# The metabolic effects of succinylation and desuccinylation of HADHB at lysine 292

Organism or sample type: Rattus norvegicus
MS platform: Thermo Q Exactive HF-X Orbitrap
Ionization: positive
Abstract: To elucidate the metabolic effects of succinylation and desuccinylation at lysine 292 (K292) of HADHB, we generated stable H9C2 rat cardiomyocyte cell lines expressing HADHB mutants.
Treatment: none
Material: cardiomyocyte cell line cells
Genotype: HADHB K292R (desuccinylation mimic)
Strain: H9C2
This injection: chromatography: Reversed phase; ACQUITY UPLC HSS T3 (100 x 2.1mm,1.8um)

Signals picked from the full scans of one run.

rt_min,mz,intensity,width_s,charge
4.16,189.1125,2.4e6,5,-
4.16,361.2184,2.3e6,5,-
4.16,171.1016,2.0e6,12,-
4.16,356.2635,1.9e6,5,-
4.16,355.1304,1.9e6,5,-
4.16,562.8000,1.4e6,8,-
4.16,83.0551,8.6e5,16,-
4.17,313.1617,3.4e6,11,-
4.17,410.1417,3.4e6,4,-
4.17,329.1566,2.1e6,11,-
4.17,140.0683,2.1e6,26,-
4.17,178.1028,1.4e6,4,-
4.17,262.2369,1.3e6,6,-
4.17,389.2119,1.3e6,4,-
4.17,339.2371,1.2e6,4,-
4.17,255.1583,1.1e6,22,-
4.17,562.5491,1.0e6,5,2
4.18,659.8260,1.6e6,6,-
4.18,714.6403,1.4e6,5,-
4.19,172.0394,2.2e6,7,-
4.19,110.0651,2.2e6,7,-
4.19,241.2032,1.6e6,9,-
4.19,146.0604,1.4e6,4,-
4.19,179.1066,1.3e6,18,-
4.19,173.0706,1.1e6,4,-
4.19,128.0756,9.6e5,3,-
4.19,274.1648,9.6e5,4,-
4.21,264.0472,3.3e6,7,-
4.21,488.1529,3.2e6,4,-
4.21,89.0601,2.6e6,27,-
4.21,166.0322,1.9e6,5,-
4.21,248.0758,1.9e6,6,-
4.21,266.0480,1.6e6,6,-
4.21,216.1955,1.5e6,7,-
4.22,180.1592,6.7e6,15,-
4.22,456.1277,6.6e6,7,1
4.22,234.2067,4.4e6,7,-
4.22,889.9009,3.0e6,6,2
4.23,107.0708,4.7e6,13,-
4.23,192.1023,1.6e6,5,-
4.24,186.1179,3.2e6,14,-
4.26,544.1430,1.5e6,5,-
4.26,201.0892,1.2e6,16,-
4.27,278.9889,1.9e6,5,-
4.27,318.1706,1.4e6,5,-
4.27,835.3182,1.3e6,8,-
4.27,397.1799,9.8e5,5,-
4.27,180.0445,9.4e5,28,-
4.28,304.1574,7.0e6,5,1
4.28,400.2915,2.2e6,6,-
4.28,621.6903,2.2e6,5,-
4.28,792.4198,2.2e6,10,-
4.28,370.2429,1.6e6,4,-
4.28,119.0493,1.1e6,4,-
4.28,405.2461,1.1e6,4,-
4.29,792.6260,4.2e6,4,-
4.29,433.2409,2.0e6,5,-
4.31,183.1381,1.1e6,36,-
4.32,225.0423,3.7e6,5,-
4.32,305.2220,1.8e6,6,-
4.32,793.0264,1.2e6,7,-
4.32,223.1311,1.1e6,17,-
4.33,792.2225,1.7e6,5,-
4.33,163.1123,1.4e6,5,-
4.33,150.0913,1.1e6,5,-
4.33,552.3974,9.5e5,14,-
4.34,257.1360,2.4e6,8,-
4.34,637.3646,1.2e6,6,-
4.36,659.8988,1.1e6,5,-
4.37,448.2114,2.3e6,12,-
4.37,444.3148,1.6e6,5,-
4.37,209.0380,1.5e6,5,-
4.38,216.1598,2.5e6,5,-
4.38,267.1203,1.2e6,11,-
4.38,193.1227,9.4e5,18,-
4.38,611.1827,8.1e5,17,-
4.39,621.6983,2.5e6,8,-
4.39,477.2640,2.4e6,5,-
4.39,198.1484,2.1e6,4,-
4.39,524.1738,1.5e6,5,-
4.39,755.8511,1.0e6,9,-
4.41,218.1211,4.0e6,5,-
4.41,576.2411,1.4e6,8,-
4.42,177.1270,3.2e6,6,-
4.42,340.1582,2.0e6,4,-
4.42,243.1570,1.1e6,6,-
4.42,83.0665,9.1e5,7,-
4.42,235.1310,9.0e5,5,-
4.43,260.1636,8.0e6,7,1
4.43,129.1277,2.2e6,23,-
4.43,353.1873,1.6e6,4,-
4.43,188.1279,1.3e6,8,-
4.43,380.1221,1.2e6,5,-
4.43,991.4870,1.1e6,7,-
4.43,166.1063,1.1e6,4,-
4.43,207.1001,9.9e5,9,-
4.44,589.2998,5.8e6,5,1
4.44,358.1427,5.5e6,6,1
4.44,611.2804,4.2e6,5,-
4.44,835.4226,3.2e6,5,-
4.44,486.2362,1.7e6,3,-
4.44,111.5190,1.4e6,20,-
4.44,114.0553,9.4e5,85,-
4.44,80.9485,8.9e5,20,-
4.44,149.0962,8.8e5,18,-
4.46,198.0046,7.6e6,5,-
4.46,793.6508,2.8e6,7,-
4.46,488.3436,9.8e5,4,-
4.47,183.0787,4.5e6,7,-
4.47,229.1429,1.1e6,41,-
4.47,329.1932,8.3e5,6,-
4.47,99.5125,8.2e5,7,-
4.48,309.2275,2.2e6,8,-
4.48,521.2914,2.2e6,4,-
4.49,835.2513,3.0e6,8,-
4.49,163.0751,2.3e6,4,-
4.49,881.5482,2.1e6,5,-
4.49,83.0665,9.0e5,4,-
4.49,190.1595,8.6e5,5,-
4.51,301.1615,1.4e6,6,-
4.51,279.1790,8.0e5,4,-
4.52,526.2232,3.4e6,5,1
4.52,880.6075,2.1e6,9,-
4.53,934.4643,1.0e6,6,-
4.54,933.5826,4.1e6,4,-
4.54,291.2362,2.4e6,6,-
4.54,239.1256,1.5e6,7,-
4.54,187.0646,1.4e6,11,-
4.54,618.0691,1.1e6,7,-
4.56,144.1382,2.2e6,5,-
4.56,165.0113,1.9e6,5,-
4.56,565.3165,1.6e6,4,-
4.56,161.0958,1.4e6,7,-
4.56,556.1451,1.3e6,4,-
4.57,157.0249,6.0e6,4,2
4.57,99.0808,1.4e6,12,-
4.57,172.1697,1.3e6,10,-
4.57,166.0304,1.1e6,3,-
4.57,221.1156,8.7e5,13,-
4.57,153.9932,8.5e5,163,-
4.58,171.1496,3.7e6,7,-
4.58,296.1618,3.3e6,4,-
4.58,835.0448,2.7e6,8,-
4.58,225.0424,1.9e6,4,-
4.59,343.1137,1.5e6,4,-
4.59,271.1106,1.3e6,4,-
4.59,370.2809,1.1e6,6,-
4.59,309.1668,8.7e5,14,-
4.61,243.1572,2.1e6,4,-
4.61,345.1877,1.8e6,5,-
4.61,347.1644,1.5e6,6,-
4.61,251.1639,1.4e6,13,-
4.61,375.2340,1.1e6,5,-
4.61,267.1225,1.0e6,7,-
4.61,293.1719,8.5e5,11,-
4.62,472.1569,2.5e6,4,-
4.62,340.2325,2.2e6,4,-
4.62,254.1214,1.3e6,3,-
4.62,95.0498,1.2e6,7,-
4.63,556.2304,2.8e6,4,-
4.63,167.1064,2.7e6,22,-
4.63,722.8859,2.1e6,5,2
4.63,318.2999,2.0e6,7,-
4.63,367.2369,1.4e6,6,-
4.63,881.3234,1.0e6,4,-
4.64,209.1177,1.5e6,5,-
4.64,233.1158,1.0e6,21,-
4.64,215.1266,9.0e5,11,-
4.64,295.1517,8.7e5,18,-
4.64,297.1674,8.0e5,6,-
4.66,414.3059,2.6e6,5,-
4.66,180.0484,2.5e6,4,-
4.66,173.0858,1.6e6,5,-
4.66,268.0625,8.2e5,7,-
4.67,318.1737,1.9e6,5,-
4.68,882.4339,1.8e6,8,-
4.69,217.0809,1.1e6,10,-
4.69,480.1824,8.0e5,5,-
4.71,384.2598,2.5e6,4,-
4.71,239.1637,1.0e6,23,-
4.71,228.0568,9.5e5,5,-
4.71,96.0449,9.2e5,33,-
4.72,357.0867,7.3e6,6,-
4.72,352.1338,3.0e6,4,-
4.72,307.1111,2.0e6,5,-
4.72,516.1838,1.7e6,5,-
4.73,114.0377,7.3e6,5,-
4.73,458.3316,2.4e6,5,-
4.73,236.0431,2.0e6,4,-
4.73,189.0690,1.4e6,3,-
4.73,232.1009,1.1e6,4,-
4.73,215.5300,8.9e5,4,-
4.73,253.1427,8.6e5,7,-
4.73,256.0462,8.1e5,4,-
4.74,195.1379,2.8e6,8,-
4.74,177.1271,2.4e6,7,-
4.74,933.8212,1.6e6,7,-
4.74,709.7933,1.5e6,15,-
4.74,83.0660,1.1e6,16,-
4.75,96.9224,9.9e5,13,-
4.75,356.1899,9.7e5,6,-
4.75,213.9827,8.9e5,40,-
4.77,621.6977,2.2e6,13,-
4.77,397.1801,2.1e6,4,-
4.77,242.1749,1.6e6,4,-
4.77,853.4413,1.5e6,7,-
4.77,83.0552,1.0e6,8,-
4.77,853.1844,1.0e6,6,-
4.77,81.0535,9.1e5,9,-
4.78,169.0857,1.5e6,6,-
4.79,286.0926,3.3e6,4,-
4.79,151.1118,2.5e6,45,-
4.79,428.2865,1.6e6,4,-
4.79,502.3603,1.4e6,4,-
4.79,991.4351,1.0e6,6,-
4.79,281.1372,8.8e5,11,-
4.79,297.1677,8.4e5,12,-
4.80,230.1751,8.7e6,4,-
4.80,934.6322,1.4e6,6,-
4.80,342.1368,1.4e6,7,-
4.80,344.1631,1.1e6,5,-
4.82,212.1645,6.0e6,4,-
4.82,494.1412,2.2e6,4,-
4.82,252.1565,1.9e6,3,-
4.82,133.1014,1.9e6,12,-
4.82,184.1696,1.6e6,3,-
4.82,287.0483,1.5e6,3,-
4.82,343.1136,1.3e6,4,-
4.82,462.2271,1.2e6,11,-
4.83,261.1273,4.4e6,6,-
4.83,157.1222,1.9e6,6,-
4.83,221.1151,8.0e5,7,-
4.84,115.9646,8.4e5,60,-
4.85,616.2346,1.9e6,4,-
4.85,574.2230,1.1e6,7,-
4.85,389.1133,9.9e5,3,-
4.87,123.1169,2.0e6,23,-
4.87,244.1901,8.2e5,6,-
4.87,113.0964,8.0e5,7,-
4.88,881.8311,2.2e6,7,-
4.88,881.4860,2.1e6,9,-
4.88,364.1211,1.1e6,8,-
4.89,249.1468,1.6e6,4,-
4.89,297.1373,1.4e6,7,-
4.89,227.1645,1.1e6,5,-
4.89,83.0667,9.7e5,7,-
4.90,83.0658,1.8e6,10,-
4.90,991.8069,1.4e6,5,-
4.92,232.1369,4.7e6,5,-
4.92,257.2224,4.0e6,4,-
4.92,516.1839,1.8e6,3,-
4.92,171.1376,1.7e6,5,-
4.92,591.9805,1.5e6,98,-
4.92,210.1472,1.4e6,4,-
4.92,621.0675,1.2e6,4,-
4.92,222.1849,1.2e6,4,-
4.92,170.1542,1.2e6,4,-
4.92,240.1958,1.1e6,3,-
4.93,216.1957,1.1e7,4,1
4.93,198.1854,2.3e6,4,-
4.93,200.1648,1.8e6,10,-
4.93,238.1773,1.7e6,4,-
4.93,191.1429,9.8e5,7,-
4.94,558.2499,7.0e6,4,-
4.94,526.2233,2.4e6,4,-
4.94,536.1648,1.4e6,120,-
4.94,542.2331,1.1e6,8,-
4.95,80.0500,1.1e7,7,-
4.95,340.1580,4.2e6,4,-
4.95,310.1795,3.0e6,3,-
4.95,202.2162,2.3e6,6,-
4.95,155.9742,8.4e5,49,-
4.97,290.2682,3.7e6,7,1
4.97,180.1022,2.4e6,4,-
4.98,293.1962,1.7e6,6,-
4.98,384.2975,1.5e6,7,-
4.98,257.2579,1.3e6,8,-
4.98,367.2701,1.3e6,6,-
4.98,179.1069,1.2e6,9,-
4.98,310.2228,1.2e6,5,-
4.98,211.1696,1.1e6,13,-
4.99,109.5217,4.3e6,178,-
4.99,159.1170,3.0e6,5,-
4.99,546.1933,2.6e6,4,-
4.99,361.1785,1.9e6,5,-
4.99,315.1768,1.7e6,7,-
4.99,618.3074,1.6e6,9,-
4.99,332.1888,1.6e6,5,-
4.99,833.7940,1.4e6,5,-
4.99,389.2503,1.2e6,6,-
4.99,164.0669,9.4e5,28,-
5.00,262.2369,4.9e6,7,1
5.00,181.1222,3.4e6,10,-
5.00,199.1327,1.6e6,7,-
5.00,252.1055,1.5e6,3,-
5.00,881.3797,1.3e6,5,-
5.00,221.1154,1.1e6,6,-
5.02,560.2441,4.7e6,9,1
5.02,111.1170,3.5e6,8,-
5.02,153.1276,2.6e6,8,-
5.02,241.1780,1.6e6,5,-
5.02,838.4655,1.5e6,5,-
5.03,95.0497,1.0e6,11,-
5.03,284.9726,8.1e5,13,-
5.04,621.3155,2.1e6,25,-
5.04,428.3212,1.9e6,6,-
5.04,197.1535,1.0e6,43,-
5.04,264.2312,8.7e5,4,-
5.05,241.1044,1.1e7,13,1
5.05,236.1488,3.5e6,12,-
5.05,163.0751,3.1e6,4,-
5.05,835.3605,2.2e6,8,-
5.05,933.6361,1.8e6,9,-
5.05,588.2576,1.7e6,5,-
5.05,354.2492,1.5e6,5,-
5.05,359.2367,1.4e6,4,-
5.07,933.2217,3.3e6,5,-
5.07,145.0648,3.1e6,6,-
5.07,229.1438,2.1e6,4,-
5.07,838.1247,1.5e6,9,-
5.07,193.1227,1.1e6,55,-
5.07,151.0052,1.0e6,25,-
5.07,838.8007,1.0e6,4,-
5.07,111.5413,1.0e6,31,-
5.07,251.1262,9.2e5,9,-
5.08,167.9934,1.1e7,4,-
5.08,101.0601,1.0e7,16,-
5.08,183.9884,5.4e6,5,-
5.08,472.3495,2.3e6,6,-
5.08,318.1738,1.7e6,7,-
5.08,621.4420,1.6e6,15,-
5.08,169.9897,1.2e6,3,-
5.08,141.1274,1.2e6,9,-
5.08,127.0756,8.3e5,13,-
5.08,153.0771,8.1e5,27,-
5.09,300.2896,4.1e6,7,-
5.09,219.1223,1.5e6,13,-
5.09,882.2089,1.2e6,6,-
5.09,303.0841,1.2e6,8,-
5.09,156.1385,8.5e5,16,-
5.10,269.1567,9.6e6,4,-
5.10,388.2251,7.1e6,6,1
5.10,398.2743,2.9e6,4,-
5.12,526.2557,7.2e6,4,1
5.12,504.1313,2.4e6,3,-
5.12,347.1642,2.3e6,7,-
5.12,516.3728,1.8e6,4,-
5.12,492.2361,1.4e6,4,-
5.12,350.1589,1.4e6,3,-
5.12,93.0704,1.0e6,29,-
5.12,257.0785,8.4e5,9,-
5.12,282.2793,8.3e5,6,-
5.13,236.9568,1.4e6,46,-
5.13,233.1751,9.2e5,3,-
5.13,294.1898,9.1e5,4,-
5.13,301.2934,8.2e5,5,-
5.14,221.1540,8.1e6,5,1
5.14,295.1108,5.9e6,5,1
5.14,610.1858,1.6e6,82,-
5.14,381.2527,8.8e5,5,-
5.14,313.1230,8.3e5,4,-
5.15,109.1015,5.7e6,7,-
5.17,84.0643,9.1e6,108,-
5.17,255.1581,2.5e6,7,-
5.17,572.2121,2.0e6,5,-
5.17,560.3997,1.3e6,4,-
5.17,239.1637,1.2e6,49,-
5.17,83.0500,9.4e5,13,-
5.17,183.1016,8.8e5,30,-
5.18,180.1747,9.4e6,4,-
5.18,163.1477,3.4e6,5,-
5.18,181.1588,3.3e6,5,-
5.18,442.3010,2.9e6,5,-
5.18,277.1416,2.8e6,4,-
5.18,245.1742,2.5e6,4,-
5.18,237.1488,2.4e6,6,-
5.18,227.1649,2.4e6,5,-
5.18,208.1695,2.2e6,4,-
5.18,209.1533,2.2e6,7,-
5.18,510.1935,2.2e6,4,-
5.18,219.1379,1.7e6,5,-
5.18,138.1281,1.6e6,5,-
5.18,124.1121,1.5e6,5,-
5.18,111.0441,1.1e6,45,-
5.18,341.1366,1.0e6,3,-
5.18,519.1356,1.0e6,21,-
5.18,173.1329,1.0e6,4,-
5.18,724.5234,9.5e5,11,-
5.18,299.1831,8.6e5,6,-
5.18,179.1067,8.3e5,11,-
5.19,301.1981,2.0e6,8,-
5.19,191.1429,1.3e6,4,-
5.20,295.0209,2.7e6,4,-
5.20,188.1072,2.5e6,4,-
5.20,881.8312,2.4e6,7,-
5.20,174.0917,1.7e6,4,-
5.20,381.1472,1.6e6,4,-
5.20,293.1728,8.6e5,12,-
5.20,519.1420,8.3e5,16,-
5.22,181.0280,8.5e6,254,-
